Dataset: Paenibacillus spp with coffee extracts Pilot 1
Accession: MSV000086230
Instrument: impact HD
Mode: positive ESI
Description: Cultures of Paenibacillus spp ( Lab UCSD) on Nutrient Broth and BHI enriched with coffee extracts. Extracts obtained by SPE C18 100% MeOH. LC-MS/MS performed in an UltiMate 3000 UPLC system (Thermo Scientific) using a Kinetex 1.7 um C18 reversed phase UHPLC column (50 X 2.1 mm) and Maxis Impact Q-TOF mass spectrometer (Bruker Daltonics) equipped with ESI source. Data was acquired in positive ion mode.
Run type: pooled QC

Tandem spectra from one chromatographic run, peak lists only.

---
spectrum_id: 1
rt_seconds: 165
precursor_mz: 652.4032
mass_to_charge: [147.049,169.108,185.141,197.107,213.139,227.083,244.111,245.114,310.199,311.202,440.243]
relInt: [14,17,6,9,12,4,100,13,13,3,9]

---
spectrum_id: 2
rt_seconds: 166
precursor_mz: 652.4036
mass_to_charge: [70.025,147.049,169.108,185.141,197.106,213.139,227.083,244.111,245.114,310.199,311.204,409.273,440.244]
relInt: [4,13,20,8,11,16,4,100,13,16,3,3,7]

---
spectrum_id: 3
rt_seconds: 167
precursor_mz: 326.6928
mass_to_charge: [70.026,72.042,84.009,86.059,98.941,101.037,110.038,115.052,116.038,120.049,129.071,130.020,147.049,148.054,169.070,169.109,170.111,183.126,185.141,186.143,195.000,197.107,211.123,213.139,214.143,227.083,235.096,244.111,245.117,259.024,268.047,282.064,285.063,301.035,303.076,310.198]
relInt: [36,17,5,28,6,7,10,5,6,7,10,44,62,6,5,71,6,11,58,6,6,23,13,27,6,23,6,100,9,5,10,6,5,6,8,10]

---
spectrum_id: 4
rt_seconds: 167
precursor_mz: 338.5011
mass_to_charge: [70.025,84.043,93.011,98.940,102.021,110.038,111.042,115.055,120.048,129.072,130.056,147.086,155.068,156.051,157.048,167.093,177.077,181.112,195.059,195.086,209.109,211.087,217.113,221.117,226.135,231.105,244.148,245.152,248.132,249.114,252.953,256.947,266.144,274.959,292.972,313.176]
relInt: [18,18,7,8,6,100,5,5,19,38,13,26,5,23,4,5,4,7,7,5,4,5,12,5,8,13,34,5,7,9,4,9,11,4,6,7]

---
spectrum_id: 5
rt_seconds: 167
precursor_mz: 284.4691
mass_to_charge: [92.014,108.011,109.015,110.035,129.986,155.984,156.987]
relInt: [29,78,5,5,8,100,7]

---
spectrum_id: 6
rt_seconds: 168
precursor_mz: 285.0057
mass_to_charge: [64.998,80.012,92.014,108.011,109.014,110.028,129.987,155.984]
relInt: [6,4,50,100,5,6,10,60]

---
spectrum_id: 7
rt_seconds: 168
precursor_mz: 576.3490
mass_to_charge: [70.025,108.011,110.038,116.039,131.984,138.038,155.984,156.987,157.981,158.984,178.109,183.125,184.129,206.107,211.123,212.126,223.135,224.139,229.135,251.132,252.136,285.006,286.008,287.003,288.005,288.999,326.194,327.199,376.986,439.283,461.281,462.281,576.348]
relInt: [3,14,38,16,4,8,90,14,21,4,23,57,10,6,71,12,100,14,10,73,10,8,4,52,11,9,27,5,3,4,9,4,9]

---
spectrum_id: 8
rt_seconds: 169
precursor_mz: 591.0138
mass_to_charge: [108.010,155.984,285.006,287.003,306.989,307.991,308.986,309.987,322.953,324.999,340.967,358.979,360.975,376.991]
relInt: [3,17,9,4,100,13,41,3,4,5,3,8,4,11]

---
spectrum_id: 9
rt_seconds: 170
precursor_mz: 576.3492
mass_to_charge: [70.025,108.011,110.038,116.038,138.037,155.984,156.986,157.981,178.110,183.125,184.129,206.107,211.123,212.126,223.135,224.138,229.136,251.132,252.135,285.006,287.002,288.003,289.000,326.194,327.198,439.283,461.279,576.347]
relInt: [3,4,38,16,8,22,3,5,22,66,10,6,73,10,100,14,14,71,13,3,14,3,3,29,6,4,10,10]

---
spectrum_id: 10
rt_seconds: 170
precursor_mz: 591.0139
mass_to_charge: [155.984,285.005,306.989,307.991,308.986,309.990,322.953,325.001,358.978,360.978,376.987,378.990]
relInt: [14,9,100,14,38,4,4,4,4,4,8,3]

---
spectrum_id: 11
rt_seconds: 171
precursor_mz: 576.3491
mass_to_charge: [70.025,108.011,110.038,116.038,138.037,155.984,157.982,178.110,183.125,184.128,206.106,211.123,212.126,223.135,224.139,229.136,234.103,251.133,252.135,287.003,288.004,324.215,326.195,327.197,439.285,461.281,576.348]
relInt: [4,4,40,13,10,26,6,22,69,9,6,71,9,100,13,11,3,75,12,15,4,4,31,5,3,10,8]

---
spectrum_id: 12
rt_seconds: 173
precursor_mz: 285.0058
mass_to_charge: [64.998,80.012,92.014,93.016,108.011,109.015,110.037,129.986,155.984,178.109]
relInt: [6,4,54,3,100,5,17,10,54,3]
